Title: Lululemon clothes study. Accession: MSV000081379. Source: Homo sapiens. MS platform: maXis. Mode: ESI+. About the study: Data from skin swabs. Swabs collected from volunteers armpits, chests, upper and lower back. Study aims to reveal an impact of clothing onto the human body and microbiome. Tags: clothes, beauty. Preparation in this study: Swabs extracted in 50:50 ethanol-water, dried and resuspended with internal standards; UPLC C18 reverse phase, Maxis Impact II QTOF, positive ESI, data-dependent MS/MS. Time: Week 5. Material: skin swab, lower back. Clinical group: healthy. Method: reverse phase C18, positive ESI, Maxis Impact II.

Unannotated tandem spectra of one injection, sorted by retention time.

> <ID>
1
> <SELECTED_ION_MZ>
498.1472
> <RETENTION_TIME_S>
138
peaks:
98.976 , 15
104.111 , 22
115.033 , 17
185.081 , 100
186.083 , 17
209.085 , 21
211.053 , 16
229.921 , 17
239.032 , 16
244.049 , 15
251.122 , 46
252.136 , 15
263.034 , 15
263.079 , 17
279.045 , 20
280.971 , 23
281.095 , 16
283.126 , 15
299.114 , 15
311.117 , 21
315.077 , 30
316.076 , 19
317.088 , 27
321.106 , 15
337.100 , 21
388.117 , 16
485.176 , 16
498.150 , 62

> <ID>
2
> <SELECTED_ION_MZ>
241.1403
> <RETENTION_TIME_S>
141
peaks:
159.102 , 16
173.032 , 19
181.082 , 24
196.006 , 11
197.062 , 22
197.154 , 16
200.087 , 18
207.059 , 11
207.100 , 14
221.025 , 16
221.064 , 20
223.046 , 17
223.141 , 22
225.019 , 12
225.142 , 16
230.934 , 17
237.060 , 14
241.140 , 100

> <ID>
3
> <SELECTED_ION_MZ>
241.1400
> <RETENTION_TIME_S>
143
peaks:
84.047 , 21
86.097 , 10
97.062 , 12
121.060 , 17
132.102 , 12
141.090 , 9
143.103 , 9
152.109 , 9
155.950 , 10
157.046 , 9
171.117 , 10
181.108 , 6
189.123 , 11
197.130 , 23
205.118 , 6
206.089 , 12
207.111 , 12
207.143 , 15
211.015 , 8
215.140 , 8
220.164 , 9
223.081 , 9
223.105 , 12
224.133 , 12
225.109 , 8
234.973 , 9
241.140 , 100

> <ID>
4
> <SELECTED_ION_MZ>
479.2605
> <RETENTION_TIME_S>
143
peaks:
139.047 , 7
176.097 , 8
233.081 , 9
235.092 , 8
237.112 , 7
239.087 , 9
241.142 , 8
243.138 , 12
251.126 , 100
251.203 , 10
252.127 , 12
260.144 , 9
263.082 , 7
267.090 , 8
267.127 , 10
267.158 , 8
271.059 , 8
271.144 , 7
272.092 , 9
273.052 , 10
286.108 , 9
291.152 , 8
345.105 , 10
377.074 , 8
438.257 , 7
449.210 , 7
461.003 , 9
474.900 , 9

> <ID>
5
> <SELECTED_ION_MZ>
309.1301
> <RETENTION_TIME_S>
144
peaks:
85.097 , 21
132.100 , 15
143.060 , 23
162.004 , 11
162.976 , 17
163.070 , 13
165.057 , 17
184.079 , 14
192.993 , 17
193.018 , 13
223.820 , 21
225.121 , 22
243.048 , 12
245.105 , 15
249.074 , 13
249.116 , 12
249.150 , 13
251.099 , 13
262.104 , 16
264.162 , 15
267.073 , 20
269.089 , 18
271.114 , 18
275.097 , 16
285.082 , 18
304.163 , 16
307.138 , 24
309.130 , 100

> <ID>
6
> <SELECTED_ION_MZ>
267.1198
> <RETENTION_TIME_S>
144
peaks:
109.056 , 10
160.081 , 10
173.837 , 6
179.061 , 8
181.044 , 8
181.092 , 9
183.102 , 13
192.910 , 8
196.936 , 8
207.062 , 10
207.137 , 8
208.106 , 12
229.915 , 10
248.948 , 9
249.120 , 10
267.121 , 100

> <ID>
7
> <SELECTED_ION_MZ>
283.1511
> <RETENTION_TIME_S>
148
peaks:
99.042 , 5
101.062 , 4
122.038 , 4
137.062 , 4
153.098 , 6
167.064 , 4
177.012 , 5
206.089 , 5
209.081 , 6
220.090 , 4
221.117 , 4
222.125 , 4
225.112 , 4
226.120 , 4
230.882 , 5
248.057 , 5
259.065 , 6
259.127 , 5
263.910 , 5
264.969 , 4
265.141 , 8
266.147 , 5
267.167 , 4
268.076 , 6
271.098 , 4
274.097 , 7
281.121 , 8
283.150 , 100

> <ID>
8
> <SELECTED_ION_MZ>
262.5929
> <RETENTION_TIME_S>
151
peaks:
109.062 , 16
119.085 , 18
123.083 , 15
131.042 , 15
132.089 , 15
135.088 , 14
137.027 , 15
137.044 , 19
147.022 , 19
158.999 , 25
165.003 , 15
173.058 , 19
177.006 , 33
191.068 , 15
193.087 , 23
197.063 , 34
200.067 , 16
201.136 , 20
206.069 , 28
207.091 , 16
215.055 , 15
227.070 , 15
242.075 , 24
242.835 , 15
251.086 , 100
252.085 , 15
260.086 , 24
260.113 , 16

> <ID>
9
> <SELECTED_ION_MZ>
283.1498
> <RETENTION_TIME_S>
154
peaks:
99.046 , 12
125.066 , 16
131.074 , 10
137.097 , 4
145.049 , 8
151.073 , 10
156.075 , 13
157.122 , 10
182.056 , 9
186.057 , 10
202.109 , 6
203.042 , 7
210.140 , 5
218.054 , 13
225.111 , 6
243.011 , 6
247.136 , 10
259.054 , 9
265.144 , 22
265.744 , 5
265.809 , 6
266.105 , 11
266.142 , 10
267.087 , 7
267.155 , 7
281.105 , 6
281.128 , 15
283.151 , 100

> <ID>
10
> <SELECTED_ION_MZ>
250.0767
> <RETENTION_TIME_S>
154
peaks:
84.066 , 17
98.978 , 21
106.949 , 20
107.047 , 72
110.973 , 17
115.027 , 15
115.971 , 20
119.015 , 18
128.021 , 23
133.041 , 17
133.060 , 23
137.030 , 20
146.017 , 22
147.041 , 16
154.044 , 18
171.008 , 16
171.096 , 17
174.968 , 20
175.050 , 19
193.059 , 67
201.006 , 18
205.061 , 16
221.048 , 18
223.064 , 18
231.076 , 17
239.057 , 18
245.034 , 23
250.080 , 100

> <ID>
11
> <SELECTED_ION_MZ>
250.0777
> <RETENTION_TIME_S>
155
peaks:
97.027 , 28
107.049 , 17
110.974 , 17
115.035 , 19
117.084 , 14
121.074 , 17
137.020 , 18
137.097 , 16
162.042 , 20
163.040 , 22
165.080 , 17
183.089 , 16
184.058 , 14
185.034 , 18
185.083 , 20
189.006 , 14
191.036 , 16
193.060 , 35
194.065 , 21
201.007 , 27
202.066 , 15
203.039 , 16
211.108 , 15
217.146 , 16
219.018 , 15
239.131 , 23
247.079 , 15
250.079 , 100

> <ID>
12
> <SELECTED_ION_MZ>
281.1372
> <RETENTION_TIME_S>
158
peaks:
95.085 , 12
107.964 , 13
109.060 , 23
109.099 , 16
110.029 , 17
120.081 , 12
120.099 , 14
139.049 , 10
177.007 , 14
177.092 , 14
183.094 , 15
184.074 , 12
196.919 , 10
219.117 , 14
220.933 , 12
223.079 , 18
225.094 , 11
226.102 , 11
249.062 , 11
249.980 , 14
262.124 , 22
265.138 , 15
265.812 , 17
267.025 , 11
271.098 , 17
275.080 , 10
279.161 , 16
281.139 , 100

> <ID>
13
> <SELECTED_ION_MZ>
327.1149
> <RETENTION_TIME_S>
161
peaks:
85.031 , 13
96.995 , 12
99.072 , 11
151.072 , 14
156.077 , 12
171.120 , 10
175.035 , 19
178.066 , 12
181.047 , 16
189.041 , 10
197.095 , 17
203.919 , 11
236.077 , 11
239.035 , 11
251.071 , 10
265.141 , 11
266.209 , 12
266.784 , 14
267.081 , 100
267.139 , 10
268.087 , 17
291.190 , 10
303.046 , 10
310.237 , 12
316.083 , 15
317.107 , 13
325.119 , 10
325.158 , 12

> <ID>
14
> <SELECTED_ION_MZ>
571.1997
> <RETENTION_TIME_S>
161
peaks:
97.027 , 10
108.087 , 12
129.103 , 11
155.092 , 11
181.049 , 100
182.050 , 10
186.090 , 14
205.064 , 15
221.017 , 12
229.161 , 9
249.119 , 11
266.098 , 15
272.228 , 11
281.085 , 11
283.095 , 10
299.107 , 10
319.108 , 10
320.118 , 10
325.095 , 11
341.191 , 10
343.100 , 17
345.198 , 10
362.068 , 12
363.186 , 11
378.852 , 14
401.142 , 10
494.884 , 12
561.197 , 11

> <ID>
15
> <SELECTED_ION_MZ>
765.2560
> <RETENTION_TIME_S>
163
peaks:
174.063 , 14
184.077 , 11
190.072 , 14
217.079 , 12
235.101 , 16
241.059 , 13
281.065 , 15
299.062 , 13
308.181 , 14
319.093 , 11
348.068 , 11
354.143 , 13
376.189 , 12
439.067 , 15
439.263 , 14
475.175 , 11
476.201 , 11
504.186 , 14
559.160 , 13
589.149 , 12
602.699 , 14
603.215 , 25
604.209 , 20
617.172 , 12
682.716 , 13
683.220 , 12
705.258 , 11
765.258 , 100

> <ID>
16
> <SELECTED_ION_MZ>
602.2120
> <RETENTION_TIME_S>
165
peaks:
159.049 , 10
159.075 , 12
163.075 , 10
204.073 , 9
219.105 , 13
233.118 , 9
249.113 , 100
250.113 , 22
251.124 , 13
253.044 , 8
267.123 , 27
268.087 , 8
268.127 , 9
269.141 , 10
271.085 , 9
271.111 , 9
295.163 , 8
337.164 , 8
355.170 , 8
384.157 , 11
427.077 , 8
459.154 , 8
483.156 , 9
498.143 , 8
499.230 , 12
524.208 , 10
590.200 , 12
602.218 , 23

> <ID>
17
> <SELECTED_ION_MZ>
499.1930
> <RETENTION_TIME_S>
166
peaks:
112.077 , 14
151.009 , 19
151.038 , 15
153.019 , 25
161.979 , 15
167.072 , 14
170.056 , 13
185.080 , 21
191.080 , 14
199.060 , 15
239.136 , 14
267.087 , 16
279.135 , 15
281.141 , 13
282.027 , 13
282.870 , 16
283.150 , 15
285.017 , 16
295.118 , 14
300.141 , 18
363.156 , 20
382.122 , 18
409.673 , 15
417.229 , 16
429.154 , 27
442.126 , 13
479.220 , 14
499.195 , 100

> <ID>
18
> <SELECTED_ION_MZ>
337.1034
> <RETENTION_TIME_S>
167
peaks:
123.041 , 18
177.007 , 20
179.072 , 20
181.025 , 19
183.108 , 14
189.087 , 15
195.108 , 19
196.059 , 14
197.118 , 17
199.153 , 17
201.091 , 15
211.143 , 14
215.053 , 17
234.089 , 14
237.072 , 21
242.127 , 15
257.150 , 17
275.080 , 15
290.165 , 16
292.122 , 15
293.086 , 17
299.034 , 14
299.107 , 17
301.146 , 14
303.157 , 23
321.138 , 14
324.171 , 15
337.107 , 100

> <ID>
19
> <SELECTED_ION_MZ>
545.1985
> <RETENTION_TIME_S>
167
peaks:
147.087 , 27
163.068 , 26
171.044 , 26
180.073 , 22
181.049 , 20
205.112 , 24
209.073 , 20
221.111 , 23
228.907 , 24
233.157 , 25
239.060 , 20
248.851 , 23
257.067 , 23
279.075 , 20
281.131 , 32
283.111 , 20
303.067 , 23
307.156 , 20
311.135 , 20
315.086 , 20
337.100 , 34
370.885 , 21
414.224 , 20
428.259 , 23
501.502 , 20
542.679 , 22
543.280 , 35
545.194 , 100

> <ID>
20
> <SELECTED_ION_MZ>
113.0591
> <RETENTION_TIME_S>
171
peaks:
83.648 , 6
113.059 , 100

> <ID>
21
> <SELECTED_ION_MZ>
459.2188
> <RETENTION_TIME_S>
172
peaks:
167.074 , 16
170.079 , 23
181.050 , 26
184.079 , 15
185.115 , 12
185.164 , 14
196.062 , 13
200.044 , 18
201.091 , 16
221.055 , 12
227.055 , 12
241.049 , 19
241.105 , 100
259.153 , 13
277.085 , 16
280.087 , 15
290.151 , 14
295.009 , 12
308.108 , 12
322.192 , 15
323.011 , 15
340.030 , 18
374.122 , 16
382.130 , 12
410.249 , 14
443.652 , 16
450.655 , 16
457.231 , 14

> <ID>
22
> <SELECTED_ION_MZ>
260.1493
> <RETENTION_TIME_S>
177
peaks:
121.125 , 17
135.081 , 16
153.094 , 16
161.007 , 15
161.065 , 20
167.020 , 14
169.096 , 18
172.129 , 22
181.015 , 11
194.098 , 16
195.029 , 18
195.062 , 22
199.088 , 20
209.116 , 15
209.154 , 13
214.131 , 17
215.024 , 15
216.050 , 8
227.167 , 17
241.072 , 14
243.095 , 8
243.142 , 10
243.225 , 16
260.153 , 100

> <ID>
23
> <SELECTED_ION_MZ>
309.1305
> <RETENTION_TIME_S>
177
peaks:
95.085 , 15
123.081 , 21
131.047 , 18
131.083 , 27
139.053 , 21
144.098 , 23
151.038 , 20
173.095 , 18
181.049 , 15
192.089 , 24
193.037 , 17
203.019 , 20
206.035 , 22
210.151 , 17
211.169 , 17
226.111 , 15
241.044 , 17
250.113 , 21
267.096 , 21
278.061 , 14
279.098 , 15
283.085 , 15
289.141 , 15
291.129 , 17
293.212 , 17
307.150 , 29
307.193 , 17
309.129 , 100

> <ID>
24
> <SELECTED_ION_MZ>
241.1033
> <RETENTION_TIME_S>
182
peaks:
83.052 , 14
85.031 , 10
91.056 , 18
97.099 , 17
99.044 , 16
100.043 , 15
101.088 , 14
119.084 , 16
123.043 , 13
131.974 , 10
135.115 , 16
149.106 , 15
154.980 , 12
175.152 , 13
176.065 , 15
183.076 , 15
200.081 , 13
204.047 , 9
204.113 , 18
205.118 , 15
207.135 , 18
217.014 , 14
225.109 , 15
225.142 , 6
229.031 , 15
229.082 , 16
234.958 , 7
241.106 , 100

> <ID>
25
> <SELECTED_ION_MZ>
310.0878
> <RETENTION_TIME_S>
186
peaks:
97.027 , 46
97.064 , 45
107.083 , 48
121.100 , 40
122.047 , 45
124.042 , 42
125.006 , 49
128.971 , 40
133.109 , 60
199.113 , 46
203.070 , 42
203.112 , 42
208.107 , 49
209.079 , 42
217.087 , 48
220.147 , 43
238.045 , 49
239.186 , 45
263.102 , 74
280.074 , 46
282.160 , 54
291.104 , 82
291.148 , 65
291.197 , 51
292.152 , 42
301.149 , 48
308.159 , 100
310.091 , 95

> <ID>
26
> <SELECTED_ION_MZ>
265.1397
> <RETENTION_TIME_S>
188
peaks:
99.046 , 3
123.081 , 2
131.083 , 2
141.092 , 2
147.099 , 2
165.096 , 2
167.113 , 2
169.083 , 2
185.127 , 3
187.071 , 2
189.136 , 2
190.060 , 2
203.041 , 3
203.073 , 2
205.085 , 2
206.115 , 2
207.082 , 2
207.138 , 7
209.117 , 11
217.088 , 3
219.105 , 3
224.088 , 3
229.130 , 2
231.129 , 2
235.103 , 4
247.054 , 3
249.146 , 5
265.141 , 100

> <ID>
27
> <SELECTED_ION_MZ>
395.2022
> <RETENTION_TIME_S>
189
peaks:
123.048 , 19
125.064 , 20
167.069 , 17
178.055 , 20
180.091 , 26
189.114 , 23
196.925 , 17
211.065 , 19
213.112 , 17
215.073 , 17
225.007 , 17
229.061 , 26
241.069 , 23
277.126 , 19
283.058 , 18
283.091 , 20
284.998 , 27
289.124 , 20
332.097 , 18
335.138 , 17
343.044 , 20
349.090 , 22
356.665 , 27
382.044 , 20
387.152 , 21
390.447 , 17
393.190 , 30
395.198 , 100

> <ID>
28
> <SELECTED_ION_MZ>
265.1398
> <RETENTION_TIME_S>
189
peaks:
111.074 , 7
113.024 , 7
113.047 , 7
161.065 , 7
161.126 , 4
164.082 , 7
164.105 , 6
167.067 , 6
173.103 , 8
173.152 , 5
186.027 , 5
201.116 , 6
205.127 , 5
207.137 , 6
211.114 , 5
213.112 , 6
219.046 , 6
220.085 , 10
221.114 , 7
223.052 , 7
231.100 , 3
244.133 , 8
245.024 , 6
248.132 , 5
249.148 , 20
256.008 , 6
263.093 , 6
265.143 , 100

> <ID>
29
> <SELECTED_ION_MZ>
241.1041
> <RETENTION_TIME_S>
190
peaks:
99.026 , 13
99.048 , 16
113.058 , 8
121.107 , 13
129.089 , 11
130.057 , 4
134.106 , 11
147.068 , 14
151.072 , 14
157.022 , 8
167.013 , 6
169.104 , 8
171.065 , 20
179.067 , 6
181.159 , 11
220.105 , 20
223.085 , 9
224.103 , 9
241.101 , 100

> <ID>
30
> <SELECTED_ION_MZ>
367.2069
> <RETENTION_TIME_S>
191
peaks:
99.040 , 14
145.817 , 10
167.064 , 12
179.112 , 13
183.103 , 12
191.070 , 12
202.999 , 12
209.067 , 10
221.081 , 11
223.106 , 11
223.132 , 10
235.065 , 12
261.026 , 10
262.134 , 13
271.112 , 12
284.044 , 11
290.165 , 13
291.245 , 11
295.087 , 11
295.111 , 15
301.101 , 11
307.189 , 15
328.110 , 12
331.158 , 13
335.185 , 12
351.222 , 12
365.185 , 25
367.207 , 100

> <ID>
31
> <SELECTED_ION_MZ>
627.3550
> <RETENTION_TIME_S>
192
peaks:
165.086 , 5
197.081 , 5
201.009 , 7
221.061 , 5
231.139 , 5
239.008 , 7
267.165 , 6
279.138 , 8
303.143 , 5
315.118 , 6
323.143 , 5
327.104 , 5
329.052 , 5
363.661 , 5
367.220 , 9
405.155 , 5
411.182 , 5
447.174 , 8
477.173 , 5
482.351 , 5
536.665 , 5
537.048 , 6
552.297 , 8
598.359 , 6
607.385 , 5
624.409 , 7
625.243 , 5
627.357 , 100

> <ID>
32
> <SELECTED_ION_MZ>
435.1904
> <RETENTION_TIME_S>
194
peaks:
91.037 , 26
92.059 , 27
101.086 , 23
107.046 , 24
139.054 , 28
153.054 , 26
167.073 , 27
169.083 , 23
207.097 , 33
209.085 , 23
219.108 , 28
225.148 , 28
233.080 , 30
233.121 , 26
235.050 , 22
235.102 , 24
256.110 , 22
260.087 , 31
261.139 , 24
297.175 , 25
321.249 , 25
335.135 , 22
344.133 , 28
375.094 , 24
385.060 , 28
418.129 , 23
421.356 , 23
435.197 , 100

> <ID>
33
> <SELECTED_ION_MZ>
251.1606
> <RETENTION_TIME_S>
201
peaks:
99.081 , 7
123.040 , 10
127.072 , 7
133.077 , 5
158.109 , 7
173.929 , 6
177.089 , 3
193.068 , 7
194.109 , 7
197.157 , 9
209.082 , 5
210.076 , 7
213.051 , 6
216.938 , 10
232.170 , 5
233.066 , 8
233.111 , 6
234.098 , 8
235.123 , 6
246.976 , 11
249.068 , 6
251.161 , 100

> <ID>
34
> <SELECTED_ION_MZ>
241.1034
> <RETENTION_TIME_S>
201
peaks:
83.052 , 17
88.953 , 15
99.083 , 32
128.082 , 27
146.094 , 5
151.974 , 27
154.982 , 13
163.819 , 21
183.102 , 21
184.055 , 5
191.871 , 5
196.112 , 12
196.140 , 22
207.031 , 21
207.056 , 28
207.137 , 21
212.107 , 20
214.011 , 25
223.130 , 37
223.180 , 19
225.109 , 30
225.156 , 42
234.076 , 28
241.105 , 100

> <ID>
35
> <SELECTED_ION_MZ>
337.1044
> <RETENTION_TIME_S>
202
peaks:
136.050 , 22
139.044 , 22
140.051 , 20
151.036 , 18
159.027 , 20
162.062 , 19
172.142 , 22
178.848 , 18
189.087 , 16
190.146 , 19
192.070 , 16
203.101 , 18
209.156 , 19
221.084 , 24
241.155 , 20
250.941 , 16
257.067 , 18
265.111 , 22
267.129 , 22
279.028 , 22
279.111 , 18
299.027 , 20
309.164 , 18
313.067 , 26
326.089 , 17
335.181 , 41
335.283 , 21
337.105 , 100

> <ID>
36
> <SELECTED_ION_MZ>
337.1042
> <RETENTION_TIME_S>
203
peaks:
107.087 , 15
115.076 , 21
119.086 , 22
148.050 , 22
156.109 , 15
161.098 , 18
165.019 , 29
167.064 , 22
175.112 , 29
175.981 , 16
179.045 , 19
202.103 , 18
209.085 , 16
221.080 , 28
232.088 , 18
239.137 , 18
243.052 , 21
268.093 , 21
279.121 , 15
297.124 , 19
303.070 , 17
305.119 , 15
309.101 , 18
318.176 , 19
321.174 , 21
326.081 , 21
335.188 , 32
337.104 , 100

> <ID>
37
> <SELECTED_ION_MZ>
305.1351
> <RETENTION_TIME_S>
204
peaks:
113.059 , 11
114.066 , 4
121.015 , 10
121.065 , 9
142.092 , 6
159.097 , 10
166.136 , 7
168.059 , 13
179.069 , 8
181.017 , 9
184.071 , 8
192.073 , 9
192.142 , 5
210.105 , 13
225.034 , 9
225.097 , 9
230.078 , 5
231.082 , 8
231.167 , 9
245.083 , 7
245.888 , 8
262.156 , 11
263.108 , 9
274.123 , 15
275.150 , 8
287.118 , 10
299.062 , 8
305.137 , 100

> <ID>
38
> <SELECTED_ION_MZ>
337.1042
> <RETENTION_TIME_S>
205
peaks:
135.113 , 28
157.014 , 21
179.104 , 17
181.079 , 22
203.095 , 28
221.072 , 30
223.132 , 14
247.101 , 13
253.145 , 13
259.121 , 29
265.144 , 15
277.147 , 17
293.106 , 19
295.108 , 15
299.127 , 16
301.177 , 11
304.087 , 17
305.133 , 17
311.079 , 11
319.096 , 13
319.185 , 11
321.191 , 19
327.100 , 15
335.140 , 18
335.154 , 13
335.182 , 91
335.269 , 12
337.105 , 100

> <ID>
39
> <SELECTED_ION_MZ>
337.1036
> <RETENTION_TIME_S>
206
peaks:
99.040 , 10
125.097 , 10
137.092 , 14
143.098 , 12
145.006 , 11
145.094 , 10
149.077 , 11
161.032 , 13
174.084 , 14
179.088 , 15
187.053 , 14
194.123 , 18
221.111 , 11
257.118 , 14
274.038 , 10
276.983 , 14
279.155 , 11
283.132 , 11
299.062 , 10
303.095 , 15
317.076 , 10
323.111 , 14
329.178 , 12
333.067 , 14
335.146 , 11
335.177 , 36
335.238 , 18
337.105 , 100

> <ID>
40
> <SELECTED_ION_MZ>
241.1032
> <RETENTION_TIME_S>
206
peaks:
91.056 , 14
116.070 , 19
116.981 , 15
127.076 , 13
141.121 , 7
167.103 , 14
168.059 , 14
183.103 , 19
184.058 , 13
185.064 , 12
200.217 , 9
224.052 , 9
225.151 , 13
229.025 , 11
241.107 , 100

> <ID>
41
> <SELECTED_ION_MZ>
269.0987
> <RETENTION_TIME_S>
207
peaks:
99.044 , 6
105.034 , 7
141.043 , 6
142.031 , 8
165.081 , 6
175.026 , 6
175.155 , 10
176.973 , 7
194.999 , 8
208.110 , 8
231.111 , 5
233.149 , 6
243.102 , 6
244.109 , 7
245.049 , 6
247.058 , 7
250.088 , 8
250.167 , 5
250.938 , 6
250.977 , 5
251.078 , 7
251.139 , 5
251.176 , 4
259.118 , 7
261.119 , 6
267.058 , 3
267.149 , 6
269.101 , 100

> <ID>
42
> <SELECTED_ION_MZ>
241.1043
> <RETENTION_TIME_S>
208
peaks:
86.059 , 18
99.043 , 19
120.987 , 14
134.046 , 21
134.937 , 16
138.081 , 12
139.077 , 16
146.072 , 17
154.061 , 12
161.073 , 16
167.072 , 16
183.038 , 16
193.076 , 17
194.165 , 19
196.054 , 24
207.106 , 18
207.143 , 17
221.055 , 13
222.057 , 17
222.081 , 15
222.151 , 15
223.159 , 9
241.103 , 100

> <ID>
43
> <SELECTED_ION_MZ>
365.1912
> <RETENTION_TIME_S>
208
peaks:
123.114 , 19
137.060 , 17
152.068 , 20
153.020 , 17
156.080 , 18
165.124 , 18
175.097 , 16
189.098 , 20
195.100 , 20
199.063 , 20
205.044 , 16
207.057 , 23
245.071 , 16
252.158 , 18
265.134 , 25
279.082 , 18
296.115 , 16
315.111 , 19
315.149 , 16
316.055 , 18
319.036 , 16
331.194 , 16
335.177 , 16
344.192 , 18
345.183 , 19
347.106 , 18
363.182 , 37
365.193 , 100

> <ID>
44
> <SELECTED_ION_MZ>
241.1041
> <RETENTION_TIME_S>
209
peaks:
90.054 , 16
147.080 , 13
175.115 , 20
179.141 , 10
184.131 , 14
190.039 , 12
217.076 , 14
220.026 , 15
222.181 , 12
223.159 , 11
241.105 , 100

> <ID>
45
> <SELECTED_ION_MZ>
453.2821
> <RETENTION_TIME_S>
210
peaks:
99.046 , 19
104.081 , 19
166.067 , 25
177.110 , 21
181.052 , 23
185.080 , 24
191.146 , 21
195.104 , 25
212.104 , 21
237.062 , 19
237.112 , 23
249.146 , 19
252.082 , 30
253.142 , 22
256.078 , 21
262.124 , 28
283.139 , 21
349.157 , 23
349.183 , 21
381.126 , 25
392.086 , 23
407.220 , 21
409.217 , 27
433.210 , 31
446.757 , 22
451.195 , 23
451.264 , 52
453.284 , 100

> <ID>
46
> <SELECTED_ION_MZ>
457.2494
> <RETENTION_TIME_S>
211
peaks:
131.049 , 11
151.037 , 18
155.109 , 11
167.067 , 10
205.047 , 11
234.998 , 9
240.167 , 11
241.067 , 10
249.071 , 10
249.148 , 12
251.125 , 10
273.125 , 12
275.047 , 9
303.209 , 10
320.150 , 10
328.074 , 10
339.094 , 9
345.168 , 10
358.032 , 10
360.225 , 10
366.122 , 12
367.125 , 9
396.031 , 11
442.223 , 14
446.421 , 10
454.795 , 11
455.254 , 10
457.250 , 100

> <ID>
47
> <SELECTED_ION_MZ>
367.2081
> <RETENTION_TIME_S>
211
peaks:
109.062 , 17
121.035 , 18
151.037 , 21
166.093 , 19
173.089 , 18
178.098 , 23
180.043 , 21
181.052 , 19
191.108 , 17
195.062 , 18
205.158 , 19
237.023 , 18
248.035 , 16
264.937 , 15
267.158 , 23
269.138 , 16
275.038 , 15
293.141 , 21
308.157 , 17
333.176 , 17
349.206 , 17
350.286 , 18
357.113 , 32
357.260 , 15
365.144 , 19
365.185 , 26
365.281 , 17
367.207 , 100

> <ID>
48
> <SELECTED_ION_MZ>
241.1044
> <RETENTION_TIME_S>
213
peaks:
105.036 , 17
109.102 , 14
110.050 , 14
111.116 , 17
113.071 , 17
116.095 , 10
127.038 , 23
133.100 , 12
135.081 , 14
145.099 , 14
149.096 , 18
153.086 , 18
161.136 , 14
165.127 , 8
169.122 , 19
177.095 , 19
180.097 , 12
211.062 , 18
215.106 , 15
222.098 , 18
223.133 , 15
223.180 , 19
226.117 , 13
229.070 , 18
229.092 , 18
231.094 , 8
241.106 , 100

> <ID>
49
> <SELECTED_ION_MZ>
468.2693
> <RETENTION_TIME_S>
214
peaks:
89.060 , 100
133.081 , 47
148.089 , 37
151.080 , 34
168.995 , 39
178.119 , 33
195.104 , 47
201.131 , 33
210.117 , 41
235.153 , 52
245.985 , 36
249.142 , 40
251.098 , 41
251.122 , 48
265.154 , 45
267.153 , 32
276.162 , 32
287.138 , 35
299.128 , 36
307.112 , 44
344.100 , 39
372.081 , 46
384.177 , 33
404.157 , 33
465.249 , 62
465.287 , 33
466.251 , 41
468.263 , 76

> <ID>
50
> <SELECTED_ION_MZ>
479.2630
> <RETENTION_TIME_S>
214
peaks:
131.049 , 12
147.102 , 12
179.131 , 12
185.074 , 14
234.080 , 12
244.161 , 13
251.129 , 13
266.144 , 13
267.080 , 15
267.145 , 13
269.112 , 13
278.108 , 18
279.138 , 14
302.004 , 14
306.171 , 13
308.153 , 21
309.136 , 17
313.095 , 12
350.084 , 12
356.109 , 14
365.195 , 13
377.190 , 18
389.268 , 12
440.144 , 12
468.741 , 13
468.780 , 12
477.250 , 16
479.265 , 100

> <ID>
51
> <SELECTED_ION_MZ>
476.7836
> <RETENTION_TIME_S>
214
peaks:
89.059 , 67
103.077 , 88
131.074 , 71
133.056 , 69
167.073 , 100
173.097 , 67
228.083 , 90
231.091 , 74
237.996 , 71
265.138 , 79
271.144 , 71
300.034 , 86
311.171 , 74
320.172 , 76
333.070 , 67
343.177 , 81
347.158 , 93
357.682 , 81
359.160 , 90
367.282 , 69
379.096 , 74
381.212 , 74
402.122 , 93
443.212 , 74
451.171 , 67
455.114 , 69
468.271 , 67
475.179 , 74
